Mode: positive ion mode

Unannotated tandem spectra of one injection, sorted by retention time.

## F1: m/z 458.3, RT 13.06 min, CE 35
315.3	4
441.3	100

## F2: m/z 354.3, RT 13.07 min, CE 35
103.1	75
156.2	4
163.2	2
175.1	100
227.1	2
243.2	4
261.2	16
262.2	4
267.0	34
279.3	3
285.0	5
335.2	10
336.4	19
337.2	29
338.9	3

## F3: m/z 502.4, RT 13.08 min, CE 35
359.2	6
485.3	100

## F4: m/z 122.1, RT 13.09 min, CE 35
81.4	12
93.1	3
94.0	3
95.2	2
101.4	4
102.1	100
104.0	91
105.1	2

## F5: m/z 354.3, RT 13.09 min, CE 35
103.1	79
156.2	7
163.2	2
175.1	100
227.1	3
243.2	5
261.2	18
262.2	5
267.0	26
279.3	3
285.0	5
335.3	11
336.4	20
337.2	26

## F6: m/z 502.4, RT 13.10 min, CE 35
359.2	6
485.3	100
485.9	3

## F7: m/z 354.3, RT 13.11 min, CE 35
103.1	82
156.1	7
163.2	2
175.0	100
227.1	3
243.2	5
261.2	21
262.2	5
267.0	34
279.3	4
285.0	5
335.2	10
336.4	16
337.2	32

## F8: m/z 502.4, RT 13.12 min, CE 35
359.2	6
485.3	100
485.9	4

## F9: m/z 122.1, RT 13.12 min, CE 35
81.4	8
95.1	2
102.0	100
104.1	78

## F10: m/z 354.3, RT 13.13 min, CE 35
103.1	82
156.1	7
163.2	2
175.0	100
243.2	4
261.2	12
262.2	3
267.0	30
279.2	3
285.0	5
335.3	9
336.5	13
337.2	30

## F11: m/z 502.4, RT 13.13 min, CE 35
359.2	6
484.5	3
485.3	100

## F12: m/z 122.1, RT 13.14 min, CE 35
81.4	6
93.1	3
94.0	4
102.0	58
104.0	100

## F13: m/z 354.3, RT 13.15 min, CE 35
103.1	85
156.2	7
175.1	100
227.2	3
243.2	3
261.3	11
262.3	2
267.0	32
279.3	3
285.0	6
335.3	9
336.5	13
337.3	30

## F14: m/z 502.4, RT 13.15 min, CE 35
359.2	7
485.3	100
486.0	3

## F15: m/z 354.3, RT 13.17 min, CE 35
103.1	84
156.2	4
175.0	100
227.1	2
261.2	6
267.0	40
279.2	3
285.0	6
335.3	7
336.4	12
337.2	31
339.0	3

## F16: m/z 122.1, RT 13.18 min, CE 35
81.5	11
93.1	3
94.0	4
101.9	89
104.1	100
105.1	2

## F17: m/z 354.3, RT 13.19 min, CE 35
103.1	78
156.1	3
175.1	100
227.2	3
261.2	5
267.0	31
279.2	3
285.0	5
335.3	7
336.5	12
337.2	26

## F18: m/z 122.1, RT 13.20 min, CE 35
79.0	2
81.5	8
93.0	5
94.1	5
95.1	2
101.9	55
104.1	100

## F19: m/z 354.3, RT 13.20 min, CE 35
103.1	83
156.1	3
175.1	100
227.2	2
261.3	3
267.0	41
279.3	3
284.9	6
308.2	2
335.3	6
336.5	10
337.3	31
339.0	3

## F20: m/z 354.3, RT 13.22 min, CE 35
103.0	79
156.2	3
175.1	100
227.2	2
267.0	32
279.3	2
285.0	6
308.2	4
335.2	6
336.5	12
337.2	29

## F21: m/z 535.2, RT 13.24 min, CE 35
208.5	6
223.2	21
269.2	23
279.4	7
295.2	6
306.2	7
313.3	16
352.3	12
357.4	8
362.3	7
380.3	12
387.3	38
388.7	8
398.9	22
417.2	7
437.4	9
442.8	7
451.0	8
465.2	19
466.8	22
475.3	11
482.9	9
488.0	10
489.1	42
489.8	7
490.7	7
491.4	10
503.3	13
506.4	6
507.2	6
516.3	30
517.3	100
518.4	10
526.2	11
528.1	6
535.3	8

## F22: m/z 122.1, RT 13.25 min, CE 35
79.0	2
81.4	10
93.1	4
94.0	5
95.1	3
101.2	3
102.0	100
104.1	89

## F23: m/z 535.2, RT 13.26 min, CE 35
208.3	14
223.3	46
269.3	32
279.2	15
313.4	39
320.3	15
334.1	21
345.2	14
352.2	20
362.3	19
363.3	22
367.1	13
371.3	16
380.3	17
387.1	65
388.3	24
399.1	16
409.3	15
419.2	20
431.0	20
437.2	38
467.0	39
475.3	16
487.8	20
489.1	82
493.5	13
500.5	14
503.3	19
504.5	15
506.1	15
507.4	19
511.8	13
516.4	80
517.4	100
518.4	31
519.4	22

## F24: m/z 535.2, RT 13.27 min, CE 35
208.1	16
223.1	32
269.2	25
287.2	12
289.3	13
305.3	14
321.1	10
323.4	8
328.1	9
334.2	26
345.0	11
352.2	33
354.7	8
362.3	16
363.2	11
373.2	13
380.2	16
387.2	20
392.1	14
405.2	11
431.1	15
436.3	9
458.3	12
461.4	11
465.3	18
475.3	10
485.1	15
488.3	19
489.2	32
499.2	28
503.4	9
504.5	8
516.3	74
517.5	100
519.2	9
528.1	11

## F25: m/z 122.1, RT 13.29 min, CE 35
81.5	10
93.0	5
94.1	4
95.1	2
102.0	96
104.0	100
105.1	4

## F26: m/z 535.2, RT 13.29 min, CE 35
223.1	21
269.3	36
279.2	13
289.3	8
306.2	17
313.2	18
320.9	17
334.2	14
352.2	18
353.2	7
362.3	17
380.2	30
387.3	32
389.3	19
398.9	17
434.3	9
436.5	10
437.4	11
438.3	7
441.2	10
443.5	14
461.3	14
465.4	7
466.5	7
467.4	16
475.1	13
483.3	9
488.7	41
489.5	31
493.2	7
499.2	15
507.3	11
514.3	8
516.2	55
517.3	100
518.3	30

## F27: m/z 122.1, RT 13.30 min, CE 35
81.4	13
93.1	4
94.1	3
102.0	100
104.1	75
105.0	2

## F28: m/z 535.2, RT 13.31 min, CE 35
208.2	15
223.1	24
227.1	11
257.3	18
269.3	24
306.2	17
321.1	18
324.2	10
334.2	11
352.3	35
362.2	17
363.2	17
367.2	16
375.0	10
380.2	26
383.0	11
387.2	33
399.1	13
436.3	11
437.2	20
465.4	17
467.0	17
475.3	15
479.3	12
482.9	12
488.1	10
489.1	66
490.1	20
491.2	32
493.9	12
498.9	10
499.6	14
507.1	17
516.2	46
517.3	100
518.4	23

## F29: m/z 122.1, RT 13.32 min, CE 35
81.5	12
93.1	5
94.0	6
101.2	3
102.1	100
104.1	87

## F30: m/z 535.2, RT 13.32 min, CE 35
223.2	10
269.2	22
278.2	15
283.2	7
289.2	13
296.1	8
313.2	12
334.2	8
352.2	23
362.3	8
363.3	15
367.2	10
380.2	14
381.2	9
387.1	15
399.1	8
436.4	8
437.4	13
441.1	8
465.3	16
467.0	13
467.8	9
475.4	16
477.0	12
489.1	55
490.1	8
491.2	11
498.5	11
499.4	10
500.4	10
502.2	11
507.3	14
512.6	9
516.3	44
517.3	100
518.4	12

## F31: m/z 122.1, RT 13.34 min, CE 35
81.4	12
93.1	3
94.1	3
95.1	3
100.9	2
102.0	92
104.1	100
105.1	3

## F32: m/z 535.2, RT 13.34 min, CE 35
223.1	13
269.1	25
287.2	9
289.2	10
306.3	11
307.2	11
313.3	8
334.1	10
352.3	26
362.2	14
363.2	13
367.2	8
370.3	9
380.2	14
387.2	24
388.9	11
393.3	10
399.1	15
437.3	28
446.7	8
461.3	11
465.2	13
467.0	28
467.9	11
471.2	9
475.3	19
478.2	10
488.0	20
489.1	59
491.3	14
498.5	10
499.3	12
516.3	59
517.3	100
518.0	12
518.8	8

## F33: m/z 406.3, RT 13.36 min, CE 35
214.2	21
215.3	7
228.2	28
229.2	11
262.2	8
263.3	8
264.2	13
277.2	8
278.3	37
280.3	8
320.7	6
334.4	6
338.8	9
343.2	5
345.2	5
347.2	7
349.4	5
350.4	15
351.5	6
352.4	13
359.2	7
360.1	24
361.2	12
364.3	7
365.0	5
368.3	14
369.4	9
370.5	8
374.4	6
375.2	5
376.3	25
377.4	8
378.3	10
387.2	47
388.3	100
389.2	28

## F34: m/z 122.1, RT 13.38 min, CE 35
81.4	11
93.1	5
94.0	5
95.1	3
102.1	92
104.1	100

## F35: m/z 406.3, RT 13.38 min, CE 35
213.3	4
214.3	31
215.2	11
228.2	21
229.2	6
262.2	6
263.3	6
264.2	26
277.5	8
278.3	22
280.2	12
293.2	5
308.2	6
321.0	8
334.4	7
337.3	6
349.2	7
350.1	14
351.4	5
352.4	10
359.2	6
360.3	15
361.0	6
362.1	8
363.1	7
368.4	13
369.3	6
370.4	5
375.5	4
376.4	22
377.2	12
378.3	10
387.3	52
388.3	100
389.2	13
393.0	5

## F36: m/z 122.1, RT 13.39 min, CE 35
81.4	13
93.1	3
94.0	4
95.1	2
102.0	100
104.0	72

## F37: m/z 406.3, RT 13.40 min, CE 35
161.3	6
214.2	35
215.3	9
228.3	13
229.2	6
243.1	7
247.0	12
262.2	15
263.5	7
264.2	31
267.2	6
277.3	9
278.3	15
288.3	7
307.2	8
339.2	6
340.6	7
346.2	6
347.4	6
350.3	12
352.4	8
359.5	14
360.3	24
362.1	7
363.0	8
365.2	9
368.4	11
369.4	15
371.3	6
374.3	7
376.4	41
377.3	7
378.2	17
387.2	43
388.3	100
389.3	22

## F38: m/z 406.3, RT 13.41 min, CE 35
149.1	6
214.2	37
215.1	10
222.1	6
228.3	18
235.9	5
262.3	11
263.2	5
264.3	32
266.2	6
277.1	5
278.2	12
294.2	6
331.4	7
332.3	6
334.3	8
337.0	8
339.0	5
347.3	6
350.3	12
351.3	6
352.3	12
359.1	13
360.1	30
361.1	7
365.0	7
368.5	5
369.4	8
370.2	11
371.3	8
376.3	36
377.1	9
378.2	41
387.2	78
388.3	100
389.3	27

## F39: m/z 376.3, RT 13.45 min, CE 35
263.1	5
277.2	4
287.2	2
319.1	100
320.1	23
330.0	3
333.2	3
335.1	3
357.2	9
358.3	27
359.3	13
360.2	2
371.3	3

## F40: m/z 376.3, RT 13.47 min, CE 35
263.1	4
277.2	5
317.2	2
319.2	100
320.1	19
331.1	3
334.6	3
343.3	2
345.3	3
349.3	3
357.2	6
358.3	27
359.3	10
376.3	2
